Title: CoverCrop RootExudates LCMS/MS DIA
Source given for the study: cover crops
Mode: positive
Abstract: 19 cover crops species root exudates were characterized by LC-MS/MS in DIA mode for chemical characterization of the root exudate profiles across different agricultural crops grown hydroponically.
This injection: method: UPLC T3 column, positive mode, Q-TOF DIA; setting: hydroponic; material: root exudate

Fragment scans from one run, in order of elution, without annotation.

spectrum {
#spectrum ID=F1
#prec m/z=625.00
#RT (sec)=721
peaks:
(100.076,12)
(124.087,10)
(160.076,44)
(201.047,29)
(255.093,13)
(256.100,32)
(257.107,32)
(274.160,12)
(279.094,29)
(284.295,100)
(285.298,18)
(294.222,10)
(296.238,9)
(342.315,9)
(344.331,10)
(358.347,17)
(367.189,17)
(384.149,20)
(385.156,21)
(443.335,10)
(583.390,9)
(605.405,14)
}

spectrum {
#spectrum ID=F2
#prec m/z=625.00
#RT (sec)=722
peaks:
(100.076,10)
(124.087,8)
(160.076,25)
(201.048,23)
(255.092,7)
(256.100,22)
(257.107,22)
(274.160,10)
(279.094,24)
(284.295,100)
(285.298,17)
(294.223,7)
(296.238,8)
(342.315,8)
(344.332,8)
(358.347,13)
(367.189,16)
(384.150,7)
(385.157,8)
(443.334,7)
(583.391,8)
(605.405,11)
}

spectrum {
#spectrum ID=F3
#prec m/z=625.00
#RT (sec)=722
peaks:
(100.076,10)
(124.086,7)
(160.076,21)
(201.047,21)
(255.093,7)
(256.100,21)
(257.107,21)
(274.160,7)
(279.094,23)
(284.295,100)
(285.298,19)
(294.222,7)
(296.238,10)
(342.315,8)
(344.333,9)
(358.347,11)
(367.189,16)
(443.334,6)
(583.391,12)
(583.893,6)
(605.404,11)
(605.906,7)
}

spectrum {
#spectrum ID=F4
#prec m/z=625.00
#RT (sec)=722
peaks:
(100.076,11)
(124.087,9)
(160.076,20)
(201.047,23)
(256.099,19)
(257.108,20)
(279.094,25)
(282.223,7)
(284.296,100)
(285.299,19)
(296.238,10)
(308.238,7)
(310.253,7)
(342.316,7)
(344.332,9)
(358.347,14)
(367.189,18)
(443.335,8)
(583.391,12)
(583.893,8)
(605.406,14)
(605.906,7)
}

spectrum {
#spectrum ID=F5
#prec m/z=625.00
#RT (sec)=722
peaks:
(100.076,15)
(124.087,10)
(160.076,26)
(201.046,33)
(256.100,21)
(257.106,20)
(279.094,34)
(284.295,100)
(285.299,19)
(294.223,10)
(296.238,13)
(310.253,11)
(342.316,10)
(344.332,14)
(358.347,15)
(367.189,25)
(443.334,12)
(523.474,11)
(583.391,23)
(583.894,13)
(605.406,19)
(605.905,11)
}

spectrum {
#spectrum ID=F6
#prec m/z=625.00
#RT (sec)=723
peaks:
(100.076,26)
(124.087,16)
(160.076,43)
(201.047,69)
(256.100,30)
(257.107,28)
(279.094,61)
(282.222,15)
(284.295,100)
(294.222,16)
(296.237,24)
(308.237,15)
(310.254,16)
(342.315,15)
(344.332,24)
(358.347,22)
(367.189,45)
(443.334,19)
(583.391,42)
(583.894,26)
(605.405,27)
(605.905,16)
}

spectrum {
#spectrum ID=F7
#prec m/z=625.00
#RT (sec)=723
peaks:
(100.076,42)
(124.087,31)
(160.076,73)
(201.047,100)
(256.101,32)
(257.107,38)
(279.094,97)
(284.295,89)
(294.221,25)
(296.238,39)
(308.237,24)
(310.254,29)
(342.316,30)
(344.332,40)
(358.346,34)
(367.190,79)
(443.334,32)
(523.474,25)
(583.392,90)
(583.893,57)
(605.407,49)
(605.908,33)
}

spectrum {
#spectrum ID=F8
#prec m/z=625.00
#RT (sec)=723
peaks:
(100.076,43)
(124.087,30)
(160.076,79)
(201.047,99)
(256.100,27)
(257.107,33)
(279.094,94)
(282.222,28)
(284.295,43)
(294.221,27)
(296.237,42)
(310.253,29)
(342.315,27)
(344.331,43)
(358.347,36)
(367.190,81)
(443.335,33)
(523.472,30)
(583.390,100)
(583.892,58)
(605.405,54)
(605.907,28)
}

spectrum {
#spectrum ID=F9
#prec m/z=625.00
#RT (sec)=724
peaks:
(100.076,35)
(124.088,26)
(160.076,59)
(201.047,74)
(257.107,28)
(279.094,82)
(282.222,24)
(294.223,27)
(296.237,35)
(308.238,22)
(310.255,25)
(342.316,22)
(344.330,34)
(358.347,34)
(367.189,66)
(383.313,21)
(443.335,24)
(583.392,100)
(583.893,60)
(584.394,22)
(605.405,45)
(605.906,25)
}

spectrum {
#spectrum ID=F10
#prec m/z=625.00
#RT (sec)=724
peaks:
(100.076,34)
(124.087,22)
(160.076,54)
(201.047,65)
(256.100,18)
(257.107,23)
(279.094,66)
(294.223,20)
(296.237,27)
(310.253,22)
(342.316,18)
(344.331,31)
(356.332,19)
(358.347,25)
(367.189,60)
(443.334,22)
(523.472,21)
(583.391,100)
(583.893,59)
(584.394,20)
(605.404,35)
(605.906,20)
}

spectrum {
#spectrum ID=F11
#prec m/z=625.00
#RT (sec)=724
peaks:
(100.076,29)
(124.087,17)
(160.076,46)
(201.047,66)
(257.107,22)
(279.094,69)
(282.222,20)
(294.223,16)
(296.238,27)
(308.238,17)
(310.253,21)
(344.331,27)
(358.347,31)
(367.190,55)
(383.314,16)
(443.335,22)
(523.472,16)
(583.392,100)
(583.893,60)
(584.393,20)
(605.406,30)
(605.907,17)
}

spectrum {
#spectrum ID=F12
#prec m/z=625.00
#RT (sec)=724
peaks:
(100.076,24)
(124.087,19)
(160.076,44)
(201.047,58)
(257.108,21)
(279.094,53)
(282.222,17)
(294.223,15)
(296.238,27)
(308.237,14)
(310.253,19)
(342.314,14)
(344.331,24)
(358.348,26)
(367.189,50)
(443.334,17)
(523.472,18)
(583.390,100)
(583.893,60)
(584.393,24)
(605.405,24)
(605.905,15)
}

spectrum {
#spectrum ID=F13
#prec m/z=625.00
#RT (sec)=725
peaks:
(100.077,25)
(124.087,17)
(160.076,39)
(201.047,53)
(257.107,17)
(279.093,53)
(282.222,15)
(294.222,14)
(296.237,21)
(310.253,17)
(342.316,15)
(344.331,19)
(356.333,13)
(358.347,27)
(367.190,44)
(383.313,14)
(443.333,14)
(457.350,14)
(583.391,100)
(583.893,62)
(584.395,24)
(605.403,23)
}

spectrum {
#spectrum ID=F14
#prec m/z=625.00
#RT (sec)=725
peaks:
(100.076,20)
(124.087,16)
(160.076,35)
(201.047,45)
(256.100,12)
(257.107,15)
(279.093,43)
(282.222,14)
(294.221,14)
(296.237,22)
(308.236,13)
(310.253,16)
(344.331,19)
(358.348,24)
(367.189,41)
(443.334,15)
(457.349,14)
(523.472,13)
(583.391,100)
(583.894,61)
(584.394,25)
(605.405,19)
}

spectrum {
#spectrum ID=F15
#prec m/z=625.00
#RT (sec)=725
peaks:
(100.076,19)
(124.087,13)
(160.076,31)
(201.046,46)
(257.108,14)
(279.094,45)
(282.221,13)
(294.222,11)
(296.239,20)
(310.253,15)
(342.316,12)
(344.330,18)
(358.347,22)
(367.189,37)
(443.335,14)
(457.350,12)
(523.472,12)
(529.330,11)
(583.391,100)
(583.894,62)
(584.394,22)
(605.404,15)
}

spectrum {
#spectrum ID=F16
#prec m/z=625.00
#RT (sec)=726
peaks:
(100.077,20)
(124.087,12)
(160.076,28)
(201.046,41)
(257.107,13)
(279.094,37)
(282.221,12)
(294.223,10)
(296.237,19)
(308.237,11)
(310.253,16)
(342.315,11)
(344.332,16)
(358.347,18)
(367.189,35)
(443.334,13)
(457.348,10)
(523.473,11)
(583.391,100)
(583.893,65)
(584.394,22)
(605.404,14)
}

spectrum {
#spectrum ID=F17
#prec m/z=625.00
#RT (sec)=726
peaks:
(100.076,19)
(124.087,10)
(160.076,28)
(201.047,40)
(257.107,11)
(279.093,41)
(282.221,11)
(294.222,11)
(296.237,17)
(298.311,14)
(308.237,10)
(310.254,14)
(344.332,15)
(358.346,16)
(367.189,31)
(443.333,13)
(457.350,10)
(523.471,11)
(583.391,100)
(583.893,64)
(584.393,23)
(605.404,11)
}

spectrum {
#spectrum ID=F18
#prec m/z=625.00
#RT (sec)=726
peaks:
(100.076,16)
(124.086,11)
(133.087,11)
(160.076,28)
(201.047,40)
(279.094,42)
(282.222,12)
(294.222,10)
(296.238,16)
(298.310,15)
(308.238,10)
(310.253,15)
(344.331,13)
(358.346,15)
(367.190,30)
(443.334,11)
(523.472,11)
(583.391,100)
(583.893,64)
(584.394,23)
(591.372,12)
(605.405,11)
}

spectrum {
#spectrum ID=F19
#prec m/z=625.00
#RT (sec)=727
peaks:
(100.076,13)
(124.087,10)
(133.086,9)
(160.076,25)
(201.047,30)
(257.107,9)
(279.094,30)
(282.222,9)
(290.191,10)
(294.221,9)
(296.238,13)
(298.310,13)
(310.253,13)
(342.314,9)
(344.331,11)
(358.346,14)
(367.189,25)
(443.334,10)
(523.472,10)
(583.392,100)
(583.893,58)
(584.394,22)
}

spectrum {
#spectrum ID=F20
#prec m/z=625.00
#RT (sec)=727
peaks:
(100.076,15)
(124.087,10)
(133.086,9)
(160.076,23)
(201.047,34)
(279.094,31)
(282.223,9)
(290.191,9)
(294.222,10)
(296.238,13)
(298.310,11)
(310.253,14)
(342.316,9)
(344.332,11)
(358.347,14)
(367.188,24)
(443.335,10)
(523.472,9)
(583.391,100)
(583.893,60)
(584.395,23)
(591.375,10)
}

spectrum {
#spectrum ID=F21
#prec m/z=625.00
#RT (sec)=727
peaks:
(100.076,13)
(124.087,10)
(133.086,11)
(160.076,21)
(201.047,32)
(257.107,9)
(279.094,32)
(282.222,8)
(290.191,10)
(294.222,9)
(296.237,15)
(310.253,12)
(342.316,9)
(344.330,10)
(358.347,13)
(367.190,24)
(443.336,10)
(523.472,9)
(583.391,100)
(583.893,62)
(584.394,22)
(591.375,9)
}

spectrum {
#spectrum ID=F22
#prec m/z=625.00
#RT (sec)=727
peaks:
(100.076,16)
(124.087,10)
(133.087,12)
(160.076,21)
(201.047,32)
(257.106,9)
(279.094,32)
(282.222,8)
(290.190,9)
(294.221,9)
(296.238,13)
(308.237,9)
(310.253,15)
(342.314,8)
(344.330,10)
(358.346,12)
(367.189,24)
(443.334,9)
(523.470,8)
(583.391,100)
(583.893,63)
(584.395,23)
}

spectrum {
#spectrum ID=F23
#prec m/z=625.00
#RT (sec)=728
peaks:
(100.076,14)
(124.087,10)
(133.086,11)
(160.076,21)
(201.047,31)
(257.107,10)
(279.094,29)
(280.205,9)
(290.191,8)
(294.222,8)
(296.238,13)
(308.237,10)
(310.252,12)
(344.329,9)
(358.347,12)
(367.189,22)
(443.335,11)
(523.472,8)
(573.434,9)
(583.391,100)
(583.893,62)
(584.395,21)
}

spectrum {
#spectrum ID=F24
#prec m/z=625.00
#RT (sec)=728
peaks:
(100.076,13)
(124.087,10)
(133.086,13)
(160.076,21)
(201.046,32)
(257.106,8)
(279.094,32)
(280.207,10)
(290.191,8)
(294.222,9)
(296.237,12)
(308.238,8)
(310.253,11)
(344.331,8)
(358.346,10)
(367.189,21)
(443.335,9)
(457.349,8)
(523.472,8)
(583.391,100)
(583.893,61)
(584.393,21)
}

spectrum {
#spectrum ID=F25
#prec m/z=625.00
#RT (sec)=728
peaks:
(100.076,14)
(124.087,9)
(133.086,13)
(160.076,19)
(201.047,32)
(257.108,9)
(279.094,34)
(280.206,11)
(294.223,9)
(296.237,10)
(310.254,13)
(319.301,11)
(322.250,8)
(344.332,10)
(358.347,10)
(367.189,18)
(443.334,9)
(523.471,8)
(573.434,9)
(583.391,100)
(583.892,58)
(584.394,23)
}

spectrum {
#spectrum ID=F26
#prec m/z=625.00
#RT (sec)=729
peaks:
(95.086,12)
(100.076,16)
(109.102,10)
(133.087,15)
(160.076,20)
(201.047,32)
(279.094,30)
(280.206,12)
(283.264,9)
(296.238,11)
(310.253,12)
(319.298,16)
(344.331,10)
(358.347,10)
(367.190,19)
(443.335,10)
(522.597,15)
(523.473,10)
(573.434,10)
(583.391,100)
(583.893,62)
(584.394,23)
}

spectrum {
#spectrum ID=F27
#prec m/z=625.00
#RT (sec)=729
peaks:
(95.086,17)
(100.076,15)
(109.102,11)
(124.087,10)
(133.087,17)
(160.076,20)
(201.047,34)
(257.107,11)
(279.094,30)
(280.206,12)
(283.264,14)
(296.237,10)
(310.253,11)
(311.295,11)
(319.300,22)
(367.189,17)
(522.597,58)
(523.601,20)
(573.432,10)
(583.391,100)
(583.893,61)
(584.393,22)
}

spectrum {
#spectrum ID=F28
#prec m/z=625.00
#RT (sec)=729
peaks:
(81.070,7)
(95.086,11)
(100.076,10)
(109.102,8)
(133.087,10)
(160.077,14)
(201.047,23)
(257.108,7)
(279.094,23)
(283.263,12)
(296.238,7)
(310.254,7)
(311.295,12)
(319.301,14)
(344.331,8)
(367.190,11)
(522.598,100)
(523.601,38)
(583.392,68)
(583.893,41)
(584.394,16)
(606.396,9)
}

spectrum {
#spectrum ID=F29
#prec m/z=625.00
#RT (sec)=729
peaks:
(95.086,5)
(100.076,6)
(133.087,8)
(160.076,8)
(201.047,13)
(257.107,4)
(279.094,12)
(283.264,9)
(310.254,4)
(311.295,7)
(319.300,6)
(367.189,5)
(499.363,4)
(522.597,100)
(523.601,37)
(524.604,6)
(583.391,40)
(583.894,22)
(584.394,9)
(606.395,8)
(606.899,5)
}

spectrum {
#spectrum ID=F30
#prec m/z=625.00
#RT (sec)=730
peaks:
(100.076,4)
(133.087,5)
(160.076,6)
(201.047,10)
(279.094,9)
(283.264,6)
(311.295,5)
(367.190,4)
(522.597,100)
(523.601,38)
(524.604,6)
(583.391,28)
(583.894,16)
(584.392,8)
(606.394,10)
(606.896,6)
}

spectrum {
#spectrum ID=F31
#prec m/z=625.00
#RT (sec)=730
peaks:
(133.087,5)
(160.076,5)
(201.047,8)
(279.094,8)
(283.264,4)
(522.597,100)
(523.601,37)
(524.604,6)
(583.391,23)
(583.894,14)
(584.390,8)
(606.394,16)
(606.896,10)
(607.398,4)
}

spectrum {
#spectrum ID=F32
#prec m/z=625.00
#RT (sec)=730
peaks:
(133.086,5)
(160.076,5)
(201.047,8)
(279.094,8)
(522.597,100)
(523.601,37)
(524.604,6)
(583.391,23)
(583.893,14)
(584.387,11)
(584.884,5)
(606.394,29)
(606.896,16)
(607.397,6)
}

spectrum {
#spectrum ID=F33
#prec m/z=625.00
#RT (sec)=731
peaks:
(100.076,4)
(133.086,6)
(160.076,5)
(201.047,9)
(279.094,10)
(522.597,100)
(523.601,37)
(524.603,6)
(583.390,25)
(583.893,16)
(584.385,20)
(584.885,10)
(606.394,44)
(606.896,27)
(607.398,10)
}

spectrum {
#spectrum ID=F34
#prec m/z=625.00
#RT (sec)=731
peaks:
(100.076,5)
(133.086,7)
(160.076,7)
(201.047,12)
(279.094,11)
(310.253,5)
(443.335,4)
(522.597,100)
(523.600,38)
(524.604,5)
(543.388,4)
(562.368,6)
(583.391,30)
(583.893,18)
(584.383,35)
(584.885,20)
(585.384,7)
(606.394,69)
(606.896,45)
(607.397,16)
(607.900,5)
(614.380,6)
}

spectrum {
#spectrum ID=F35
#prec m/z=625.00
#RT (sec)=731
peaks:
(89.060,6)
(100.076,7)
(133.086,10)
(160.076,9)
(201.046,15)
(279.094,16)
(296.238,6)
(522.597,100)
(523.600,35)
(524.604,6)
(562.368,14)
(562.870,8)
(583.390,35)
(583.893,21)
(584.383,62)
(584.883,36)
(585.384,13)
(606.394,96)
(606.896,60)
(607.397,24)
(607.899,5)
(614.380,8)
}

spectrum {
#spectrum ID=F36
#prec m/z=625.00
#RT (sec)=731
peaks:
(100.076,6)
(133.086,10)
(160.076,9)
(201.047,16)
(279.094,15)
(522.597,78)
(523.600,30)
(546.356,6)
(562.368,25)
(562.869,15)
(563.371,6)
(583.392,37)
(583.894,21)
(584.382,87)
(584.883,50)
(585.384,19)
(592.368,7)
(606.394,100)
(606.896,62)
(607.398,23)
(607.899,6)
(614.379,9)
}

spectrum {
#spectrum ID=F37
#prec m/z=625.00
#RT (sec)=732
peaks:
(89.060,6)
(133.086,9)
(160.076,8)
(201.047,13)
(279.094,12)
(310.253,7)
(522.597,58)
(523.601,21)
(540.355,8)
(562.367,39)
(562.869,23)
(563.371,9)
(583.391,32)
(583.892,19)
(584.382,100)
(584.883,59)
(585.384,21)
(592.370,7)
(606.394,80)
(606.895,51)
(607.397,19)
(614.380,7)
}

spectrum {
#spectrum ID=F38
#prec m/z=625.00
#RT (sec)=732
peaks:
(100.076,6)
(133.087,10)
(160.076,8)
(201.047,14)
(279.094,14)
(310.253,7)
(522.597,40)
(523.601,14)
(540.354,14)
(540.857,8)
(562.368,56)
(562.870,34)
(563.372,13)
(583.391,29)
(583.893,16)
(584.382,100)
(584.883,59)
(585.385,22)
(592.368,6)
(606.394,55)
(606.896,35)
(607.398,13)
}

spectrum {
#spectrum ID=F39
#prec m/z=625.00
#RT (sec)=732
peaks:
(100.076,7)
(133.087,10)
(160.076,8)
(201.046,14)
(279.095,16)
(310.252,8)
(522.597,31)
(523.599,10)
(540.355,26)
(540.856,14)
(562.368,77)
(562.870,47)
(563.371,16)
(583.390,27)
(583.893,15)
(584.382,100)
(584.883,56)
(585.385,21)
(592.368,7)
(606.395,37)
(606.895,23)
(607.396,9)
}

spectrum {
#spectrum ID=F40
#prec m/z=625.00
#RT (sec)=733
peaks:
(133.087,11)
(160.076,9)
(201.047,18)
(279.095,19)
(310.253,10)
(439.318,7)
(518.342,8)
(522.597,27)
(523.601,10)
(540.355,46)
(540.857,26)
(541.358,8)
(562.368,100)
(562.870,59)
(563.372,21)
(583.391,27)
(583.894,16)
(584.382,86)
(584.883,50)
(585.384,18)
(606.393,22)
(606.897,14)
}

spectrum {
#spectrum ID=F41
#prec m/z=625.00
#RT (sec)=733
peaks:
(100.076,8)
(133.086,11)
(160.076,11)
(201.047,17)
(279.094,18)
(310.253,11)
(358.347,8)
(439.317,7)
(518.342,27)
(518.843,14)
(522.597,19)
(540.355,87)
(540.857,49)
(541.358,16)
(562.368,100)
(562.870,58)
(563.371,20)
(583.391,24)
(583.892,13)
(584.382,44)
(584.883,23)
(585.385,8)
}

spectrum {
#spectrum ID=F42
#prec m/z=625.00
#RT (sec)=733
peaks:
(89.060,8)
(100.076,8)
(133.087,13)
(160.076,10)
(201.047,17)
(279.094,18)
(310.253,9)
(358.347,8)
(518.342,44)
(518.844,25)
(519.344,8)
(522.597,17)
(540.355,100)
(540.857,55)
(541.358,19)
(562.368,80)
(562.870,46)
(563.372,16)
(583.391,22)
(583.894,13)
(584.383,24)
(584.885,13)
}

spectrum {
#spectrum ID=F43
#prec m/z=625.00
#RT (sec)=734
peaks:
(100.077,9)
(133.087,11)
(160.076,9)
(201.047,18)
(279.094,17)
(292.116,8)
(310.254,9)
(358.347,8)
(496.328,13)
(518.342,63)
(518.844,33)
(519.346,12)
(522.598,14)
(540.355,100)
(540.857,57)
(541.358,19)
(562.368,54)
(562.869,29)
(563.371,11)
(583.392,19)
(583.893,11)
(584.387,13)
}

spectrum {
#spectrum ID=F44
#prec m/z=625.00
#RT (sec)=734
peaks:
(133.086,11)
(160.076,12)
(201.047,22)
(279.093,22)
(292.115,10)
(310.254,10)
(358.346,10)
(487.326,11)
(496.329,25)
(496.830,14)
(518.341,88)
(518.843,46)
(519.345,15)
(522.597,14)
(540.354,100)
(540.856,58)
(541.358,19)
(562.367,36)
(562.870,19)
(583.391,21)
(583.893,11)
(584.385,9)
}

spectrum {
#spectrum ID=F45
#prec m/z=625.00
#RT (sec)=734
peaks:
(100.076,9)
(133.087,11)
(160.076,11)
(201.047,22)
(279.094,20)
(292.116,9)
(310.253,9)
(358.347,9)
(487.326,12)
(496.328,38)
(496.832,21)
(518.342,100)
(518.844,52)
(519.346,17)
(522.597,12)
(540.355,72)
(540.857,44)
(541.358,13)
(562.369,17)
(562.870,10)
(583.391,16)
(583.893,10)
}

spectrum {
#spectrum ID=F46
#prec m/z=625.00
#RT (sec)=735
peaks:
(100.076,10)
(133.086,11)
(160.077,13)
(201.047,24)
(279.094,24)
(292.116,9)
(310.253,9)
(358.347,10)
(474.316,12)
(487.326,12)
(496.329,60)
(496.830,30)
(518.342,100)
(518.845,55)
(519.346,18)
(522.596,10)
(540.355,49)
(540.857,27)
(541.359,9)
(582.383,9)
(583.391,16)
(583.894,10)
}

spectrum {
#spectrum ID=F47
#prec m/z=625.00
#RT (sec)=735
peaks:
(100.076,13)
(133.086,14)
(160.076,16)
(201.047,31)
(279.094,32)
(292.116,11)
(310.254,12)
(358.346,12)
(474.316,23)
(474.818,13)
(487.327,17)
(496.329,88)
(496.830,45)
(497.332,15)
(518.342,100)
(518.844,54)
(519.345,18)
(522.597,12)
(540.355,33)
(540.856,17)
(583.391,17)
(613.340,12)
}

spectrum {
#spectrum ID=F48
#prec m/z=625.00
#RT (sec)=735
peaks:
(100.076,13)
(133.087,15)
(160.076,15)
(201.047,34)
(279.094,32)
(294.222,11)
(310.253,11)
(358.347,13)
(474.317,39)
(474.818,17)
(487.326,18)
(496.329,100)
(496.830,53)
(497.332,16)
(518.342,72)
(518.843,39)
(519.346,12)
(522.598,11)
(540.356,18)
(582.383,11)
(583.390,16)
(613.342,12)
}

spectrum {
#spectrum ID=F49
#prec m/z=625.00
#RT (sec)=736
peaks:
(100.076,15)
(133.087,16)
(160.076,17)
(201.047,32)
(257.109,11)
(279.094,32)
(294.222,11)
(310.253,14)
(358.347,15)
(474.316,58)
(474.818,28)
(475.322,11)
(487.325,20)
(496.329,100)
(496.831,54)
(497.334,15)
(518.342,50)
(518.843,25)
(569.314,11)
(582.382,11)
(583.391,17)
(613.341,11)
}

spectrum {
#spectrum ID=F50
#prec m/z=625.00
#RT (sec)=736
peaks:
(100.076,17)
(124.087,14)
(133.086,17)
(160.075,21)
(201.047,43)
(257.108,14)
(279.094,40)
(290.191,14)
(294.222,15)
(310.254,17)
(358.348,18)
(452.303,17)
(474.316,78)
(474.818,39)
(475.319,14)
(487.326,24)
(496.329,100)
(496.831,49)
(497.332,16)
(518.342,29)
(518.844,15)
(583.390,17)
}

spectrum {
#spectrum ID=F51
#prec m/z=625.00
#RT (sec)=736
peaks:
(100.076,22)
(124.088,16)
(133.086,22)
(160.076,28)
(201.047,49)
(257.108,17)
(279.094,52)
(290.191,21)
(294.221,17)
(308.237,16)
(310.253,23)
(358.347,22)
(443.335,16)
(452.304,35)
(452.803,16)
(474.316,100)
(474.818,53)
(487.326,33)
(496.328,78)
(496.830,41)
(518.343,16)
(583.392,20)
}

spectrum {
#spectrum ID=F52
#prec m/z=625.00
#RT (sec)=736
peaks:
(100.076,27)
(124.087,20)
(133.086,25)
(160.076,34)
(201.047,57)
(279.093,58)
(290.190,29)
(294.223,20)
(296.237,18)
(308.238,20)
(310.253,25)
(358.346,27)
(443.336,20)
(452.303,50)
(452.805,25)
(474.316,100)
(474.818,54)
(487.325,33)
(496.329,53)
(496.833,27)
(562.406,18)
(583.391,22)
}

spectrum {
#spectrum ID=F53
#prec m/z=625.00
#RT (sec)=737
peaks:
(100.076,35)
(124.087,22)
(133.087,30)
(160.076,41)
(201.047,80)
(257.108,23)
(279.094,87)
(290.190,31)
(292.206,24)
(294.222,25)
(296.238,25)
(308.238,25)
(310.253,30)
(358.347,36)
(443.333,25)
(452.302,69)
(452.804,33)
(474.316,100)
(474.817,45)
(487.324,38)
(496.328,31)
(562.408,30)
}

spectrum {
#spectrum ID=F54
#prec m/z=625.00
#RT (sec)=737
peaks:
(100.076,46)
(124.087,30)
(133.087,33)
(160.075,51)
(201.047,100)
(279.094,94)
(290.191,43)
(292.116,32)
(292.206,35)
(294.220,27)
(296.237,28)
(308.238,29)
(310.254,34)
(356.330,24)
(358.347,44)
(443.336,31)
(452.303,85)
(452.803,40)
(474.317,76)
(474.818,38)
(487.325,41)
(562.407,37)
}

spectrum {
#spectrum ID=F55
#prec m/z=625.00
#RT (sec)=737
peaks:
(100.076,39)
(124.087,28)
(133.087,38)
(160.076,47)
(201.047,100)
(257.108,23)
(279.094,90)
(290.190,39)
(292.115,36)
(292.205,33)
(294.223,25)
(296.236,25)
(308.238,24)
(310.254,31)
(358.346,38)
(443.335,29)
(452.303,66)
(452.804,32)
(474.317,43)
(487.327,39)
(536.613,26)
(562.407,28)
}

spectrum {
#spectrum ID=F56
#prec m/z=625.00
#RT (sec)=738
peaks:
(100.076,40)
(124.088,28)
(133.087,37)
(160.076,51)
(201.047,100)
(257.107,25)
(279.093,90)
(290.190,34)
(292.116,40)
(292.206,38)
(294.222,26)
(296.237,26)
(308.236,27)
(310.254,33)
(358.347,34)
(430.289,23)
(443.335,26)
(452.303,53)
(452.805,27)
(487.324,33)
(536.615,29)
(549.489,23)
}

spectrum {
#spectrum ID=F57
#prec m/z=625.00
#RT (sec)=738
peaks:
(100.076,43)
(120.082,28)
(124.087,28)
(133.087,36)
(160.076,49)
(201.047,100)
(257.107,26)
(279.094,98)
(290.191,35)
(292.115,44)
(292.207,36)
(294.221,28)
(296.238,28)
(308.237,27)
(310.253,31)
(358.347,37)
(443.333,27)
(452.302,34)
(487.323,29)
(536.612,30)
(549.487,25)
(612.411,25)
}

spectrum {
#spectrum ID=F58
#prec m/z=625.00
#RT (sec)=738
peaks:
(100.076,41)
(120.081,31)
(124.087,30)
(133.087,43)
(160.076,46)
(201.047,100)
(257.106,24)
(279.094,99)
(290.190,27)
(292.116,55)
(292.206,35)
(294.221,25)
(296.238,28)
(308.238,26)
(310.254,32)
(358.346,31)
(443.335,27)
(485.380,26)
(487.323,23)
(536.613,29)
(549.487,23)
(612.413,36)
}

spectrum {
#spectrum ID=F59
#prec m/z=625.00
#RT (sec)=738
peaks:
(100.076,42)
(120.081,26)
(124.087,25)
(133.086,34)
(160.076,48)
(201.047,100)
(257.108,27)
(279.094,98)
(282.133,27)
(290.191,26)
(292.115,52)
(292.206,26)
(294.222,24)
(296.239,26)
(310.254,31)
(358.346,22)
(443.335,29)
(485.381,24)
(536.614,24)
(549.487,24)
(612.412,43)
(612.913,23)
}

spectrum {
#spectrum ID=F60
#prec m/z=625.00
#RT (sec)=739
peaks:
(100.076,45)
(124.088,36)
(133.086,39)
(160.076,54)
(201.047,94)
(257.107,31)
(279.094,100)
(282.131,34)
(290.191,33)
(292.116,54)
(292.207,28)
(294.223,24)
(296.237,27)
(308.238,27)
(310.254,33)
(358.346,24)
(443.335,31)
(457.347,24)
(485.382,27)
(549.488,26)
(612.412,51)
(612.914,33)
}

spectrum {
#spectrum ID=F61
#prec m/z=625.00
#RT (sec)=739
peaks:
(100.076,44)
(124.088,31)
(133.087,42)
(160.076,52)
(177.114,21)
(201.047,100)
(257.107,24)
(279.094,99)
(282.131,36)
(290.191,30)
(292.117,50)
(294.222,27)
(296.238,23)
(308.238,29)
(310.253,33)
(356.332,20)
(358.346,22)
(443.336,31)
(485.381,27)
(549.487,26)
(612.411,52)
(612.914,35)
}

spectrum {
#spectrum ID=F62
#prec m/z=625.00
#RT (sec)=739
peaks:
(100.076,42)
(124.087,30)
(133.087,46)
(160.076,50)
(201.047,99)
(257.107,27)
(279.094,100)
(282.132,36)
(290.190,38)
(292.115,44)
(294.223,24)
(296.238,26)
(304.207,22)
(308.237,26)
(310.254,32)
(358.348,22)
(443.334,30)
(485.381,27)
(549.487,25)
(612.413,74)
(612.912,38)
(613.415,21)
}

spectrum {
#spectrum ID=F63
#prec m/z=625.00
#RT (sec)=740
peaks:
(89.060,22)
(100.076,41)
(124.087,31)
(133.086,46)
(160.076,50)
(177.114,27)
(201.047,100)
(279.094,98)
(282.132,36)
(290.191,41)
(292.116,37)
(294.223,25)
(296.239,33)
(304.208,26)
(308.237,28)
(310.254,40)
(443.334,32)
(471.239,23)
(485.381,28)
(549.488,28)
(612.412,74)
(612.914,54)
}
